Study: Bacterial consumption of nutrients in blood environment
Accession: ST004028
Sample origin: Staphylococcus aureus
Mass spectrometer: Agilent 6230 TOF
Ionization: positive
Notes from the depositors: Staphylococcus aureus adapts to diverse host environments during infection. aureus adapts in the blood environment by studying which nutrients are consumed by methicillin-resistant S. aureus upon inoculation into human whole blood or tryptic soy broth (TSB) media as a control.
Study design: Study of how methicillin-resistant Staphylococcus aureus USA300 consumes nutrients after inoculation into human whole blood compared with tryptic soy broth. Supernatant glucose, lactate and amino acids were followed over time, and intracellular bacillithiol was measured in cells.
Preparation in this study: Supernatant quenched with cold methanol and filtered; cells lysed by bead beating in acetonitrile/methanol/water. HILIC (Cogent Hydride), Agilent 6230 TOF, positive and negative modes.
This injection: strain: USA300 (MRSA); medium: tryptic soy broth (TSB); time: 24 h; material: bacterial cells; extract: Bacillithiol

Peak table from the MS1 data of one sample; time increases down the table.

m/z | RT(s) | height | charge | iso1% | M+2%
526.438 | 266 | 9.0e3 | - | - | -
327.215 | 266 | 6.7e3 | - | - | -
957.347 | 267 | 1.2e4 | - | - | -
220.174 | 268 | 2.1e4 | - | - | -
423.242 | 268 | 6.7e3 | - | - | -
580.348 | 269 | 7.2e3 | - | - | -
385.300 | 270 | 2.1e4 | - | - | -
261.136 | 271 | 3.7e4 | - | - | -
182.122 | 271 | 2.0e4 | - | - | -
425.205 | 271 | 6.0e3 | - | - | -
440.221 | 272 | 3.7e4 | - | - | -
217.110 | 272 | 3.5e4 | - | - | -
413.329 | 272 | 1.1e4 | - | - | -
148.045 | 272 | 8.6e3 | - | - | -
310.208 | 272 | 7.4e3 | - | - | -
324.333 | 272 | 6.5e3 | - | - | -
169.087 | 273 | 2.3e4 | - | - | -
270.322 | 273 | 2.2e4 | - | - | -
466.431 | 273 | 1.7e4 | 1 | 34 | -
322.244 | 273 | 9.5e3 | - | - | -
148.099 | 273 | 6.2e3 | - | - | -
173.081 | 274 | 3.1e4 | - | - | -
356.291 | 274 | 9.1e3 | - | - | -
510.286 | 274 | 7.5e3 | - | - | -
298.353 | 275 | 2.6e4 | 1 | 25 | -
99.041 | 275 | 8.3e3 | - | - | -
381.237 | 275 | 6.5e3 | - | - | -
108.042 | 276 | 3.8e4 | - | - | -
605.147 | 276 | 8.1e3 | - | - | -
123.971 | 276 | 6.5e3 | - | - | -
257.175 | 278 | 1.6e4 | - | - | -
242.289 | 278 | 6.3e3 | - | - | -
125.060 | 279 | 3.0e4 | - | - | -
512.472 | 279 | 1.9e4 | 1 | 40 | -
441.226 | 279 | 1.5e4 | - | - | -
134.058 | 280 | 7.6e3 | - | - | -
318.244 | 280 | 6.5e3 | - | - | -
116.118 | 281 | 1.0e4 | - | - | -
376.293 | 281 | 9.2e3 | - | - | -
136.129 | 281 | 8.4e3 | - | - | -
397.223 | 281 | 7.1e3 | - | - | -
322.239 | 281 | 6.4e3 | - | - | -
138.054 | 282 | 3.7e4 | - | - | -
330.342 | 282 | 1.2e4 | - | - | -
358.235 | 282 | 7.3e3 | - | - | -
132.104 | 282 | 6.9e3 | - | - | -
192.039 | 282 | 6.5e3 | - | - | -
355.288 | 283 | 3.6e4 | - | - | -
144.984 | 283 | 2.4e4 | - | - | -
446.353 | 283 | 7.3e3 | - | - | -
372.256 | 283 | 7.0e3 | - | - | -
795.521 | 283 | 5.9e3 | - | - | -
412.383 | 284 | 1.4e4 | - | - | -
413.379 | 284 | 6.1e3 | - | - | -
310.317 | 285 | 9.0e3 | - | - | -
456.076 | 285 | 7.3e3 | - | - | -
377.211 | 285 | 6.8e3 | - | - | -
472.297 | 286 | 3.9e4 | - | - | -
305.165 | 286 | 3.6e4 | - | - | -
484.442 | 286 | 3.0e4 | 1 | 37 | -
402.366 | 286 | 1.5e4 | - | - | -
196.101 | 286 | 1.1e4 | - | - | -
199.128 | 286 | 8.0e3 | - | - | -
148.133 | 286 | 7.9e3 | - | - | -
381.140 | 286 | 6.9e3 | - | - | -
743.481 | 286 | 6.7e3 | - | - | -
371.321 | 286 | 6.6e3 | - | - | -
216.928 | 286 | 6.3e3 | - | - | -
478.299 | 286 | 6.1e3 | - | - | -
97.020 | 287 | 1.4e4 | - | - | -
525.291 | 287 | 1.3e4 | 1 | 38 | -
494.280 | 287 | 1.3e4 | - | - | -
473.324 | 287 | 1.2e4 | - | - | -
197.036 | 287 | 1.1e4 | - | - | -
127.074 | 288 | 1.9e4 | - | - | -
245.133 | 288 | 9.7e3 | - | - | -
386.305 | 288 | 8.8e3 | - | - | -
83.050 | 288 | 8.0e3 | - | - | -
244.269 | 288 | 7.6e3 | - | - | -
365.194 | 288 | 7.4e3 | - | - | -
436.217 | 288 | 6.6e3 | - | - | -
549.085 | 289 | 2.4e4 | 1 | 24 | 22
242.136 | 289 | 9.4e3 | - | - | -
247.223 | 289 | 8.0e3 | - | - | -
359.990 | 289 | 7.3e3 | - | - | -
563.262 | 289 | 6.9e3 | - | - | -
72.081 | 289 | 6.1e3 | - | - | -
147.074 | 290 | 3.3e4 | - | - | -
349.188 | 290 | 2.4e4 | - | - | -
155.069 | 290 | 2.3e4 | - | - | -
508.223 | 290 | 1.9e4 | - | - | -
341.267 | 290 | 1.5e4 | - | - | -
146.982 | 290 | 1.2e4 | - | - | -
206.071 | 290 | 1.1e4 | - | - | -
367.145 | 290 | 8.1e3 | - | - | -
364.190 | 290 | 6.7e3 | - | - | -
437.242 | 291 | 1.1e4 | - | - | -
359.134 | 291 | 6.4e3 | - | - | -
312.116 | 292 | 3.8e4 | 1 | 21 | 13
412.154 | 292 | 1.7e4 | - | - | -
